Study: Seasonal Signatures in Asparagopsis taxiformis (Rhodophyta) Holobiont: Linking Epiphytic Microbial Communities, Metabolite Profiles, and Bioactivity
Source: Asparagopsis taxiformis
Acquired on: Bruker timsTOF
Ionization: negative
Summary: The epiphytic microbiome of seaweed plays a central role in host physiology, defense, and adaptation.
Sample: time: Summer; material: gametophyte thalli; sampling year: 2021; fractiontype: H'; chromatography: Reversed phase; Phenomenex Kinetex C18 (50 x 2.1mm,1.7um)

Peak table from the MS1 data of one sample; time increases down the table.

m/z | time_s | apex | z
422.8722 | 341 | 3.0e3 | -
426.8678 | 341 | 2.6e3 | -
333.2077 | 341 | 2.3e3 | -
400.8675 | 341 | 1.3e3 | -
568.7574 | 342 | 3.2e3 | -
402.6652 | 342 | 3.1e3 | -
402.7464 | 342 | 1.8e3 | -
500.6481 | 342 | 1.8e3 | -
498.6512 | 342 | 1.7e3 | -
496.6304 | 343 | 2.6e3 | -
486.6223 | 343 | 2.5e3 | -
488.6204 | 343 | 2.3e3 | -
480.9889 | 343 | 2.2e3 | -
625.5642 | 343 | 2.2e3 | -
570.7550 | 343 | 2.2e3 | -
144.9647 | 343 | 2.0e3 | -
633.5550 | 343 | 2.0e3 | -
469.6884 | 343 | 1.7e3 | -
420.6759 | 343 | 1.3e3 | -
675.5463 | 344 | 2.1e3 | -
672.4974 | 344 | 1.8e3 | 1
285.0884 | 344 | 1.5e3 | -
748.9316 | 344 | 1.3e3 | -
678.4914 | 345 | 4.0e3 | -
548.6691 | 345 | 3.7e3 | -
546.6710 | 345 | 3.7e3 | -
489.0520 | 345 | 3.2e3 | -
161.1001 | 345 | 1.7e3 | -
526.5763 | 346 | 2.5e3 | -
680.4896 | 346 | 2.0e3 | -
227.1650 | 346 | 1.4e3 | -
524.6817 | 348 | 2.3e3 | 3
170.9446 | 348 | 1.8e3 | -
393.2754 | 349 | 3.7e3 | -
453.0287 | 349 | 3.4e3 | -
393.3112 | 349 | 2.5e3 | -
580.6981 | 349 | 1.7e3 | -
464.6618 | 350 | 3.6e3 | -
472.6530 | 350 | 3.5e3 | -
582.6965 | 350 | 1.2e3 | -
628.6443 | 352 | 4.0e3 | -
446.6549 | 352 | 3.8e3 | -
448.6533 | 352 | 3.4e3 | -
406.8072 | 352 | 2.9e3 | -
408.8054 | 352 | 2.7e3 | -
290.7662 | 352 | 1.8e3 | -
253.1077 | 353 | 2.8e3 | -
465.1737 | 353 | 2.3e3 | -
598.5854 | 353 | 1.9e3 | -
621.6538 | 353 | 1.4e3 | -
244.8272 | 353 | 1.2e3 | -
600.5835 | 353 | 1.2e3 | -
623.6514 | 354 | 3.6e3 | -
706.9220 | 354 | 3.4e3 | -
309.8545 | 354 | 2.1e3 | -
596.5878 | 354 | 1.5e3 | -
387.1193 | 354 | 1.5e3 | -
537.0000 | 355 | 2.3e3 | -
208.9080 | 355 | 2.2e3 | -
514.6451 | 355 | 1.7e3 | -
363.1559 | 355 | 1.6e3 | -
276.9366 | 355 | 1.6e3 | -
519.1424 | 355 | 1.6e3 | -
516.6428 | 355 | 1.4e3 | -
285.2069 | 356 | 3.2e3 | -
548.5658 | 356 | 2.8e3 | -
546.5677 | 356 | 2.2e3 | -
279.1596 | 356 | 1.8e3 | -
401.1348 | 358 | 2.9e3 | -
605.0262 | 358 | 2.1e3 | -
335.1868 | 358 | 2.0e3 | -
237.0983 | 358 | 1.6e3 | -
494.8134 | 359 | 3.9e3 | -
385.1040 | 359 | 3.1e3 | -
522.7363 | 359 | 2.5e3 | -
655.5072 | 360 | 2.7e3 | -
623.0371 | 360 | 2.2e3 | -
516.7439 | 360 | 2.0e3 | -
562.6308 | 360 | 1.8e3 | -
518.7418 | 360 | 1.6e3 | -
678.6263 | 360 | 1.5e3 | -
610.6013 | 362 | 3.1e3 | -
876.8447 | 362 | 2.6e3 | -
296.7599 | 362 | 1.6e3 | -
614.5957 | 362 | 1.4e3 | -
608.6040 | 362 | 1.3e3 | -
288.0668 | 363 | 3.9e3 | -
612.5992 | 363 | 2.9e3 | -
624.5818 | 363 | 2.6e3 | -
255.1600 | 363 | 2.6e3 | -
347.1606 | 363 | 1.8e3 | -
686.9502 | 363 | 1.7e3 | -
125.0243 | 363 | 1.7e3 | -
684.9516 | 363 | 1.6e3 | -
626.5804 | 364 | 3.7e3 | -
628.5784 | 364 | 2.9e3 | -
381.1088 | 364 | 1.9e3 | -
397.2595 | 364 | 1.2e3 | -
209.1542 | 366 | 1.3e3 | -
369.2277 | 366 | 1.1e3 | -
618.6653 | 367 | 3.2e3 | -
620.6609 | 367 | 2.8e3 | -
305.0529 | 368 | 3.4e3 | -
309.2072 | 368 | 3.1e3 | -
194.0821 | 368 | 2.7e3 | -
291.1602 | 368 | 2.5e3 | -
103.0034 | 368 | 2.2e3 | -
361.1767 | 368 | 1.7e3 | -
211.1701 | 370 | 3.2e3 | -
814.8616 | 371 | 2.9e3 | -
812.8643 | 371 | 2.6e3 | -
860.8495 | 371 | 1.8e3 | -
754.9189 | 371 | 1.8e3 | -
642.9418 | 371 | 1.7e3 | -
644.9418 | 371 | 1.5e3 | -
496.8280 | 372 | 1.8e3 | -
367.2484 | 372 | 1.6e3 | -
501.1119 | 373 | 2.1e3 | -
500.7200 | 373 | 1.6e3 | -
479.1297 | 373 | 1.5e3 | -
576.4984 | 374 | 3.4e3 | -
117.9286 | 374 | 2.8e3 | -
555.0264 | 374 | 2.3e3 | -
586.9545 | 376 | 3.8e3 | -
241.2172 | 376 | 1.6e3 | -
352.2131 | 377 | 3.7e3 | -
365.2332 | 377 | 3.6e3 | -
230.8112 | 377 | 3.6e3 | -
640.4690 | 377 | 2.6e3 | -
642.4658 | 377 | 2.0e3 | -
252.7516 | 377 | 1.9e3 | -
250.7537 | 377 | 1.8e3 | -
222.9150 | 377 | 1.2e3 | -
313.9320 | 378 | 3.1e3 | -
542.7302 | 378 | 2.3e3 | -
540.7330 | 378 | 1.7e3 | -
162.9601 | 378 | 1.7e3 | -
204.9132 | 378 | 1.5e3 | -
624.4973 | 379 | 3.0e3 | -
269.2125 | 379 | 2.6e3 | -
626.4953 | 379 | 2.4e3 | -
622.4990 | 379 | 2.1e3 | -
249.1501 | 379 | 1.7e3 | -
664.5511 | 380 | 3.5e3 | -
239.0603 | 380 | 2.4e3 | -
668.5455 | 380 | 2.4e3 | -
684.4173 | 380 | 1.8e3 | -
686.4158 | 380 | 1.7e3 | -
587.0133 | 380 | 1.3e3 | -
640.9806 | 380 | 1.2e3 | -
607.0422 | 380 | 1.2e3 | -
415.1508 | 382 | 1.9e3 | -
311.2228 | 382 | 1.4e3 | -
580.5733 | 383 | 3.8e3 | -
576.5774 | 383 | 2.1e3 | -
582.5712 | 383 | 2.0e3 | -
578.5753 | 384 | 3.7e3 | -
380.7134 | 385 | 1.3e3 | -
217.0030 | 385 | 1.3e3 | -
354.9012 | 387 | 3.8e3 | -
511.0012 | 388 | 2.4e3 | -
542.6942 | 388 | 2.4e3 | -
611.0139 | 388 | 2.0e3 | -
352.9028 | 388 | 1.8e3 | -
356.8988 | 388 | 1.6e3 | -
540.6965 | 388 | 1.6e3 | -
601.8147 | 389 | 2.8e3 | -
668.9582 | 389 | 2.1e3 | -
670.9563 | 389 | 2.1e3 | -
445.1612 | 389 | 1.9e3 | -
688.9626 | 389 | 1.6e3 | -
622.5769 | 389 | 1.5e3 | -
686.9687 | 389 | 1.5e3 | -
578.6257 | 390 | 1.4e3 | -
730.4966 | 391 | 2.6e3 | -
734.6700 | 391 | 2.3e3 | -
732.6723 | 391 | 2.3e3 | -
459.0423 | 391 | 1.8e3 | -
736.4906 | 391 | 1.7e3 | -
359.1613 | 392 | 3.5e3 | -
762.5046 | 392 | 3.1e3 | -
764.5032 | 392 | 2.6e3 | -
185.1546 | 392 | 2.6e3 | -
522.7442 | 392 | 2.0e3 | -
387.1205 | 392 | 1.9e3 | -
387.2538 | 392 | 1.5e3 | -
732.4953 | 393 | 3.1e3 | -
734.4931 | 393 | 3.0e3 | -
760.5074 | 393 | 1.9e3 | -
520.8098 | 393 | 1.8e3 | -
284.9723 | 393 | 1.3e3 | -
814.5062 | 394 | 3.6e3 | -
481.0622 | 394 | 2.3e3 | -
483.0591 | 394 | 1.9e3 | -
522.8071 | 394 | 1.8e3 | -
818.5034 | 396 | 2.9e3 | -
362.9101 | 396 | 1.4e3 | -
492.9895 | 397 | 3.2e3 | -
760.9697 | 397 | 1.8e3 | -
485.0573 | 398 | 1.8e3 | -
622.9914 | 399 | 1.9e3 | -
513.0715 | 399 | 1.9e3 | -
419.1266 | 399 | 1.3e3 | -
313.2385 | 400 | 3.0e3 | -
826.3916 | 402 | 3.7e3 | -
746.9540 | 402 | 2.1e3 | -
336.8124 | 402 | 2.0e3 | -
350.2332 | 402 | 1.8e3 | -
417.0912 | 402 | 1.6e3 | -
334.8148 | 403 | 3.1e3 | -
375.3012 | 403 | 1.9e3 | -
822.3288 | 404 | 3.9e3 | -
408.8302 | 404 | 1.9e3 | -
406.8319 | 404 | 1.8e3 | -
138.8753 | 404 | 1.3e3 | -
826.3244 | 405 | 3.7e3 | -
716.4638 | 405 | 2.7e3 | -
295.2281 | 405 | 2.2e3 | -
555.0271 | 407 | 2.7e3 | -
356.9165 | 407 | 2.3e3 | -
433.1417 | 407 | 1.8e3 | -
431.1445 | 408 | 2.1e3 | -
223.1241 | 409 | 3.2e3 | -
323.2226 | 409 | 2.6e3 | -
493.0620 | 409 | 2.5e3 | -
495.0591 | 409 | 2.4e3 | -
718.9607 | 409 | 2.1e3 | -
806.9748 | 409 | 1.7e3 | -
134.8946 | 409 | 1.6e3 | -
420.0317 | 411 | 2.8e3 | -
511.0699 | 411 | 1.3e3 | -
620.6412 | 412 | 2.4e3 | -
579.1483 | 412 | 2.1e3 | -
672.9719 | 412 | 2.0e3 | -
359.1867 | 413 | 3.8e3 | -
258.8433 | 413 | 2.5e3 | -
622.6397 | 413 | 2.4e3 | -
458.7911 | 413 | 1.7e3 | -
460.7885 | 413 | 1.5e3 | -
286.8384 | 414 | 3.8e3 | -
372.7539 | 414 | 2.6e3 | -
564.5975 | 414 | 2.2e3 | -
562.5984 | 414 | 2.1e3 | -
100.9861 | 414 | 1.9e3 | -
172.9103 | 414 | 1.7e3 | -
293.2120 | 415 | 3.2e3 | -
374.7521 | 415 | 2.2e3 | -
400.7482 | 415 | 1.7e3 | -
613.0290 | 418 | 3.2e3 | -
670.9737 | 418 | 2.0e3 | -
627.0228 | 418 | 1.4e3 | -
593.0579 | 418 | 1.3e3 | -
298.8384 | 419 | 2.9e3 | -
302.8338 | 419 | 2.7e3 | -
808.4032 | 419 | 2.6e3 | -
806.4052 | 419 | 2.4e3 | -
318.2185 | 419 | 2.0e3 | -
319.2264 | 419 | 1.8e3 | -
810.4012 | 419 | 1.7e3 | -
344.8282 | 421 | 2.7e3 | -
617.0625 | 421 | 1.6e3 | -
162.9602 | 421 | 1.4e3 | -
397.1248 | 422 | 3.1e3 | -
219.1030 | 422 | 2.2e3 | -
459.0987 | 424 | 2.4e3 | -
380.7142 | 424 | 1.3e3 | -
208.9082 | 425 | 1.8e3 | -
443.1416 | 425 | 1.2e3 | -
274.1816 | 426 | 2.8e3 | -
470.7242 | 426 | 2.1e3 | -
868.9646 | 426 | 1.4e3 | -
421.1235 | 427 | 1.5e3 | -
832.9912 | 427 | 1.4e3 | -
444.7937 | 428 | 4.0e3 | -
612.7348 | 428 | 3.8e3 | -
616.7313 | 428 | 3.5e3 | -
524.7208 | 428 | 2.5e3 | -
443.1062 | 428 | 2.2e3 | -
526.7186 | 428 | 1.7e3 | -
283.2282 | 428 | 1.3e3 | -
353.1999 | 429 | 3.0e3 | -
699.0447 | 429 | 2.1e3 | -
663.0680 | 429 | 1.7e3 | -
522.7220 | 429 | 1.4e3 | -
376.7486 | 430 | 3.5e3 | -
382.7428 | 430 | 3.4e3 | -
692.5250 | 430 | 2.5e3 | -
205.1598 | 430 | 1.3e3 | -
312.9145 | 430 | 1.3e3 | -
351.2175 | 431 | 2.4e3 | -
445.1248 | 431 | 2.1e3 | -
467.1076 | 431 | 1.5e3 | -
235.1342 | 432 | 2.2e3 | -
491.3219 | 432 | 1.6e3 | -
936.2251 | 433 | 2.1e3 | -
583.0861 | 435 | 1.9e3 | -
549.1084 | 435 | 1.7e3 | -
794.8546 | 435 | 1.6e3 | -
292.8140 | 436 | 3.7e3 | -
547.1099 | 436 | 2.9e3 | -
750.9045 | 436 | 2.4e3 | -
842.8409 | 436 | 2.1e3 | -
736.9095 | 436 | 1.8e3 | -
545.1106 | 436 | 1.6e3 | -
555.2959 | 436 | 1.5e3 | -
558.6983 | 436 | 1.4e3 | -
560.6966 | 437 | 2.7e3 | -
172.8830 | 438 | 2.6e3 | -
170.8856 | 438 | 1.9e3 | -
860.8496 | 438 | 1.3e3 | -
295.2281 | 439 | 3.9e3 | -
319.2289 | 439 | 1.8e3 | -
708.5721 | 439 | 1.7e3 | -
644.7416 | 439 | 1.6e3 | -
808.9918 | 439 | 1.4e3 | -
706.5743 | 439 | 1.3e3 | -
602.6484 | 440 | 2.4e3 | -
608.6416 | 440 | 2.2e3 | -
526.7348 | 440 | 1.8e3 | -
415.2254 | 440 | 1.4e3 | -
383.2437 | 441 | 2.7e3 | -
752.5209 | 441 | 1.6e3 | -
754.5193 | 441 | 1.5e3 | -
690.9270 | 442 | 1.7e3 | -
640.5283 | 442 | 1.7e3 | -
443.2801 | 442 | 1.3e3 | -
495.1516 | 443 | 1.4e3 | -
307.1943 | 443 | 1.3e3 | -
280.1555 | 444 | 2.8e3 | -
312.1821 | 444 | 2.1e3 | -
485.2826 | 445 | 3.4e3 | -
457.2953 | 445 | 1.6e3 | -
469.2815 | 445 | 1.6e3 | -
539.1013 | 446 | 2.6e3 | -
445.1218 | 446 | 2.6e3 | -
421.1016 | 446 | 2.4e3 | -
379.1919 | 446 | 1.2e3 | -
380.7136 | 446 | 1.2e3 | -
242.1186 | 448 | 3.0e3 | -
423.0999 | 448 | 2.3e3 | -
353.1893 | 448 | 2.0e3 | -
497.1496 | 448 | 1.9e3 | -
353.2328 | 449 | 1.5e3 | -
441.3003 | 450 | 1.6e3 | -
606.9970 | 451 | 1.5e3 | -
461.2900 | 451 | 1.3e3 | -
449.3269 | 452 | 2.5e3 | -
184.8636 | 453 | 3.5e3 | -
567.3167 | 453 | 2.4e3 | -
844.8556 | 453 | 2.2e3 | -
443.2795 | 453 | 2.0e3 | -
269.2123 | 453 | 1.6e3 | -
792.9955 | 453 | 1.4e3 | -
752.9202 | 454 | 2.7e3 | -
543.0973 | 454 | 2.4e3 | -
738.9254 | 454 | 1.6e3 | -
605.0624 | 454 | 1.6e3 | -
377.1697 | 456 | 3.0e3 | -
337.2382 | 456 | 2.5e3 | -
399.1512 | 457 | 3.3e3 | -
401.1497 | 457 | 3.3e3 | -
379.1677 | 457 | 3.2e3 | -
138.8752 | 457 | 1.8e3 | -
433.3315 | 457 | 1.4e3 | -
421.1480 | 457 | 1.4e3 | -
144.9648 | 459 | 1.5e3 | -
313.2385 | 460 | 2.4e3 | -
315.1964 | 462 | 2.8e3 | -
471.1612 | 462 | 2.5e3 | -
164.0845 | 462 | 1.8e3 | -
371.3166 | 463 | 3.7e3 | -
344.9988 | 463 | 3.4e3 | -
531.1827 | 463 | 2.4e3 | -
509.1347 | 463 | 1.9e3 | -
186.9260 | 463 | 1.3e3 | -
842.7230 | 464 | 1.7e3 | -
844.7210 | 465 | 2.7e3 | -
461.3269 | 465 | 2.5e3 | -
846.7192 | 465 | 1.9e3 | -
425.2583 | 467 | 3.0e3 | -
286.7397 | 467 | 1.6e3 | -
289.0095 | 468 | 3.6e3 | -
281.2487 | 468 | 2.9e3 | -
469.2850 | 469 | 2.9e3 | -
357.2533 | 469 | 2.8e3 | -
609.0131 | 469 | 2.3e3 | -
483.1137 | 469 | 1.4e3 | -
472.9113 | 470 | 3.4e3 | -
425.1550 | 470 | 2.3e3 | -
752.9193 | 470 | 1.7e3 | -
742.9588 | 470 | 1.5e3 | -
351.2176 | 471 | 2.7e3 | -
541.0984 | 471 | 2.0e3 | -
299.2592 | 471 | 1.6e3 | -
615.1351 | 471 | 1.3e3 | -
571.1869 | 474 | 2.6e3 | -
569.1878 | 474 | 2.4e3 | -
535.2092 | 474 | 1.8e3 | -
419.2800 | 475 | 3.3e3 | -
388.1553 | 475 | 2.1e3 | -
